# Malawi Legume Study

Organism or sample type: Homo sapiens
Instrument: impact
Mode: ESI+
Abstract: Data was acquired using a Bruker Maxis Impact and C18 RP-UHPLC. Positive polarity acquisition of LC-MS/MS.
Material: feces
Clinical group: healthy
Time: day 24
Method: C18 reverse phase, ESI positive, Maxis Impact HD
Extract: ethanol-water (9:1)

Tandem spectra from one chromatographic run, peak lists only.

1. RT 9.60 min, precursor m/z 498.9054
226.951 100
90.977 64
252.877 23
158.964 17
184.892 15
430.914 9
216.105 9
496.350 8
159.971 8
245.840 7
431.007 7
190.899 7
153.005 7
294.939 7
206.021 7
264.972 7
265.954 6
362.910 6
441.213 6
443.343 6
353.150 6
360.946 6
495.548 6
216.934 6
258.991 6
326.877 6
190.015 5
330.972 5

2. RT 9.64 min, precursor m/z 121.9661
121.967 100
90.352 14

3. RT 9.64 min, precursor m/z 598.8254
226.950 100
158.964 39
90.977 28
596.612 26
430.910 24
294.943 23
578.586 18
362.928 18
488.773 16
232.910 14
579.581 13
596.999 12
524.911 10
326.903 10
134.013 10
330.967 9
306.006 9
579.534 9
581.771 9
230.980 8
322.968 8
151.984 8
170.963 8
221.992 8
252.882 8
294.894 8
364.981 8
435.233 8

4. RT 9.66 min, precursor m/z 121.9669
121.967 100
122.096 12
122.073 5
120.984 3
120.971 3
121.051 3

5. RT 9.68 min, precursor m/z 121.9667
121.967 100
116.916 5

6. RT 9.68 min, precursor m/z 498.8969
226.952 100
90.975 31
158.962 17
101.072 9
362.936 9
294.937 9
363.941 9
496.328 8
159.964 7
252.877 6
218.924 6
390.095 6
135.106 6
285.807 6
370.185 6
298.981 5
223.141 5
187.044 5
353.804 5
430.914 5
430.857 5
430.945 5
359.052 4
365.016 4
411.160 4
434.951 4
496.949 4
131.003 4

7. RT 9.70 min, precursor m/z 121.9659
121.966 100
103.957 4

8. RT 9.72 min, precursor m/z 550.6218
216.932 100
299.334 99
184.891 89
229.146 79
226.952 78
298.348 73
289.139 53
548.838 49
548.444 48
384.897 47
81.068 45
508.999 45
398.000 44
489.904 44
296.327 41
87.047 40
283.114 40
90.973 38
548.625 38
235.965 37
300.278 36
122.092 34
379.284 34
335.177 33
159.077 32
298.322 32
190.074 30
218.955 29

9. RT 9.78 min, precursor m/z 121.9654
121.966 100
83.063 7

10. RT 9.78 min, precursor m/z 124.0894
124.087 100
83.059 1
93.975 1
107.055 1
121.950 1

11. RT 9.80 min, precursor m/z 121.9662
121.966 100
121.944 14
122.069 8
122.094 7
121.077 6
121.066 4

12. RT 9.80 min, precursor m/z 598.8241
226.951 100
362.921 37
294.940 26
158.963 24
90.976 14
430.920 11
596.601 11
578.598 8
530.951 8
227.956 7
360.848 7
249.062 7
122.939 6
392.900 6
334.077 6
465.903 6
580.588 6
596.404 6
191.013 6
265.966 6
557.015 6
273.108 5
530.222 5
400.910 5
298.859 5
463.192 5
475.281 5
595.359 5

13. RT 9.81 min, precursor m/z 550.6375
550.631 100
298.347 6
216.918 5
299.347 5
90.975 4
158.966 3
199.946 3
252.882 3
384.967 3
87.044 2
496.887 2
525.964 2
276.945 2
352.871 2
413.263 2
548.013 2
184.874 2
269.040 2
293.017 2
148.941 2
511.038 2
318.998 2
329.986 2
338.321 2
381.192 2
526.984 2
546.916 2
547.386 2

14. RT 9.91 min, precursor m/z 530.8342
226.952 100
90.977 39
158.962 19
294.944 11
200.950 8
158.935 8
268.949 7
392.339 7
159.976 6
159.808 6
140.043 5
293.929 5
227.953 5
462.934 5
229.954 5
369.708 5
160.962 5
231.052 5
387.015 5
416.000 5
222.974 4
347.018 4
511.180 4
324.164 4
466.223 4
326.868 3
351.021 3
373.162 3

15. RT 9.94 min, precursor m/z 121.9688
121.968 100
96.072 10

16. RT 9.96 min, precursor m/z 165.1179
124.087 100
165.117 65
83.061 19
107.063 16
125.085 15
111.090 8
123.094 8
148.087 7
120.080 6
123.075 6
141.983 6
122.086 5
121.972 4

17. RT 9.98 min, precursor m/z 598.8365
226.951 100
362.934 41
158.965 36
90.977 30
294.928 21
430.913 17
530.939 11
227.960 10
200.952 10
368.968 9
158.899 8
292.279 8
280.312 8
595.374 7
226.887 7
395.869 7
284.821 6
295.259 6
325.988 6
353.783 6
398.946 6
516.984 6
278.923 6
324.966 6
445.017 6
559.018 6
586.462 6
166.093 6

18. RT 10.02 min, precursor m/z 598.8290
226.952 100
362.923 49
158.965 26
90.977 21
430.913 19
294.941 13
504.922 12
200.952 8
462.911 8
158.945 7
394.884 7
132.986 6
140.073 5
148.939 5
292.971 5
529.016 5
596.398 5
364.848 5
242.792 5
255.949 5
472.000 5
595.551 5
392.879 4
435.026 4
558.989 4
431.927 4
383.071 4
190.972 4

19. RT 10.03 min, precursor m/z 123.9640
123.963 100
107.058 34
83.057 27
80.051 25
84.078 19
82.064 13

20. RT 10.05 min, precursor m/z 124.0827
124.086 100
84.057 1
83.055 1
95.048 1
121.964 1

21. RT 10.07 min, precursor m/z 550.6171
298.342 100
158.964 93
299.352 51
296.329 47
226.949 42
300.783 24
255.001 22
345.768 21
346.185 21
482.970 21
530.334 21
433.886 21
200.951 19
301.061 19
371.954 18
413.418 18
469.136 18
481.024 18
90.979 17
216.925 17
447.985 16
472.995 16
190.969 15
246.034 15
279.121 15
316.980 15
341.162 15
352.390 15

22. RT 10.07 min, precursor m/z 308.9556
172.980 100
175.044 48
193.087 43
90.974 40
123.043 40
181.078 34
242.839 34
132.987 32
140.898 32
147.011 28

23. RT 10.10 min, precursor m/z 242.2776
107.967 100
130.971 35
148.047 32
221.010 31
199.096 30
158.998 26
233.905 26
85.100 23
173.985 23
172.978 21

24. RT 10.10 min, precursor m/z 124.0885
124.087 100
83.062 5
102.959 1

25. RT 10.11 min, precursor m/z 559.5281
226.949 100
90.976 46
158.961 33
216.922 29
557.492 22
354.897 20
442.959 18
374.934 17
190.016 16
336.925 16
107.965 16
363.889 14
294.918 14
296.152 14
486.466 14
117.088 13
180.968 13
360.778 13
222.975 13
117.959 12
225.010 12
284.906 12
287.119 12
310.872 12
392.039 12
454.396 12
80.952 12
218.928 12

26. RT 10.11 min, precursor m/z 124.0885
124.086 100
84.082 1

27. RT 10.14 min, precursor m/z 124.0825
82.064 100
83.060 89

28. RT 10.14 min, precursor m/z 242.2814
242.285 100
107.967 13
90.980 11
85.103 8
124.046 7
157.991 4
213.114 4
142.156 4
188.085 3
201.124 3
184.891 3
113.132 3
106.948 3

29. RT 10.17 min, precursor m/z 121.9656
121.966 100
80.939 9
101.012 7

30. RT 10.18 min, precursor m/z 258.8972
90.978 100
190.968 15
136.085 9
135.076 8
257.105 8
87.976 8
190.024 8
105.004 7
177.007 6
191.091 6
205.133 5
124.088 5

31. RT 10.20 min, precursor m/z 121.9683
121.966 100
79.054 11
106.068 6
92.947 5

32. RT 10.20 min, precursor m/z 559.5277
226.953 100
158.970 50
90.976 29
216.926 29
352.899 22
257.085 21
275.917 21
427.848 21
252.879 20
287.061 20
254.984 20
353.916 20
292.189 19
219.028 18
349.118 18
557.438 18
175.961 17
290.143 17
381.868 16
557.185 16
389.123 16
218.921 15
281.136 15
227.957 14
439.881 14
541.393 14
154.059 14
181.085 14

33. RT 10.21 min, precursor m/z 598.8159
226.953 100
158.966 32
90.975 27
362.925 26
430.914 25
294.941 15
504.929 13
596.611 11
132.988 9
258.885 8
226.924 7
200.942 7
235.964 7
159.003 6
452.830 6
399.040 6
363.958 6
399.011 5
223.053 5
363.929 5
172.980 5
233.022 5
378.002 5
430.854 5
466.962 5
484.874 5
280.960 4
391.972 4

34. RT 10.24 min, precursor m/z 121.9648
121.965 100
122.093 19
122.061 7

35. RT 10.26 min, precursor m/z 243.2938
107.965 100
90.975 40
148.040 31
158.964 25
145.983 19
106.955 18
130.967 17
175.952 16

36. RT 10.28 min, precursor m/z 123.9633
123.964 100
83.061 47
107.064 24
122.060 21
82.069 21
82.939 17
98.070 14
116.971 14
84.051 13
122.080 13

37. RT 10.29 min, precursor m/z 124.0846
124.087 100
84.058 1
83.061 1

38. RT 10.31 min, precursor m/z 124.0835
124.087 100
83.060 5
107.058 2
84.065 1
108.069 1

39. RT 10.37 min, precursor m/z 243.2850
107.966 100
107.942 29
197.981 28
85.100 23
125.972 23
161.968 20

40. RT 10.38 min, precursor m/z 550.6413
298.344 100
90.977 32
276.951 29
177.115 18
421.909 16
280.267 15
259.922 15
281.285 15
299.349 15
226.956 14
296.332 14
213.048 14
334.986 14
366.003 14
482.913 14
227.953 13
256.955 13
495.448 13
548.345 13
294.325 12
338.935 12
344.910 12
425.974 12
547.347 12
548.368 12
259.132 12
382.986 12
522.980 12

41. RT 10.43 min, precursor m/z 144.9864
121.966 100
131.963 11
123.965 5
103.956 2
122.968 2
132.964 2

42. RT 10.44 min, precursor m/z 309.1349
309.131 100
90.978 26
173.983 14
268.303 12
242.933 11
291.084 9
264.132 9
205.005 8
162.100 7
172.979 6
240.969 6
175.956 5

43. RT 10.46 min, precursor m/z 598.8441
226.955 100
158.965 47
362.928 38
430.918 22
294.945 13
596.590 12
337.104 12
504.920 10
200.944 9
206.884 9
326.867 9
90.977 8
235.961 8
529.026 7
398.991 7
554.935 7
135.006 6
195.975 6
415.933 6
360.991 6
174.957 6
533.032 6
419.102 6
560.989 5
464.962 5
268.991 5
279.992 5
294.900 5

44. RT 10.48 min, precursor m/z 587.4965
587.493 100
90.975 25
226.943 21
355.147 14
453.205 12
418.090 11
352.781 10
518.994 10
237.011 10
200.951 10
446.751 10
215.747 9
286.904 9
418.951 9
585.486 9
364.863 9
380.975 9
158.962 9
451.042 9
541.142 9
216.925 8
286.839 8
318.194 8
446.951 8
449.217 8
537.987 8
585.568 8
179.103 8

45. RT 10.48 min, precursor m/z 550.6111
298.346 100
243.942 18
299.352 17
548.036 16
527.531 15
158.963 14
216.927 14
226.957 14
483.026 14
148.984 13
193.068 13
132.996 13
181.043 13
140.116 12
495.337 12
296.337 12
412.927 12
537.380 11
190.114 11
270.113 11
325.234 11
216.983 10
283.178 10
315.980 10
347.021 10
354.971 10
414.948 10
416.992 10

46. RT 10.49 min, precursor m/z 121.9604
79.058 100
